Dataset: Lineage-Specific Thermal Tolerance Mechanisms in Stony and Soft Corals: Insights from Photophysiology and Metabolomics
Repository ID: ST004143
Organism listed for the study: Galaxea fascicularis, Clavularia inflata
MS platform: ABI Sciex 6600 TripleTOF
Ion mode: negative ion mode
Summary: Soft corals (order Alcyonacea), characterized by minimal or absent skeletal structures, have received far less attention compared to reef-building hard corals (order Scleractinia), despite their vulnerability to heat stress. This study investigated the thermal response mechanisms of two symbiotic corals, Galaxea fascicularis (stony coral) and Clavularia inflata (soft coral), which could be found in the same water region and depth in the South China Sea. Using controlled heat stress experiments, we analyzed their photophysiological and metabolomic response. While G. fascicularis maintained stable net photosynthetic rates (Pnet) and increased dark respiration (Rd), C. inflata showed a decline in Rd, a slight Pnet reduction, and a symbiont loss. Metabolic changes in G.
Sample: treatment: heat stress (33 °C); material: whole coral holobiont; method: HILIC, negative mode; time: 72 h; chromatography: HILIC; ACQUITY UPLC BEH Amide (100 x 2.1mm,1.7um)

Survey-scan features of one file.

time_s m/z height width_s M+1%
1 116.929 5.6e4 24 -
14 76.970 4.6e4 23 -
16 248.974 1.6e6 23 -
20 255.232 3.6e4 24 -
23 666.060 2.1e6 3 46
23 664.066 1.1e5 3 41
23 235.072 5.6e4 3 14
24 547.404 2.0e6 3 33
24 519.372 9.7e5 3 31
24 591.427 6.6e5 3 35
24 575.434 4.6e5 3 36
24 545.387 2.0e5 3 33
24 619.455 1.9e5 3 -
24 692.122 1.4e5 3 54
24 459.292 1.3e5 3 33
24 573.417 1.1e5 3 36
24 589.413 9.5e4 3 38
24 259.100 5.7e4 3 16
24 617.443 4.9e4 3 -
24 407.115 4.8e4 3 -
24 509.329 4.7e4 3 31
24 1054.519 4.0e4 3 82
24 393.101 3.5e4 3 22
24 603.463 3.5e4 3 -
24 563.397 3.4e5 3 35
24 635.454 2.5e5 3 38
24 525.324 1.3e5 3 31
24 663.485 7.7e4 3 37
24 321.209 4.9e4 3 22
24 421.225 4.0e4 3 18
25 293.179 1.1e6 4 15
25 679.479 6.6e4 4 37
25 651.447 4.5e4 4 40
25 265.148 2.6e6 4 14
25 607.432 2.1e5 5 38
25 621.452 1.2e5 5 39
25 298.002 9.2e4 4 -
26 593.422 3.2e5 4 39
26 579.406 3.1e5 4 39
26 565.390 2.0e5 3 37
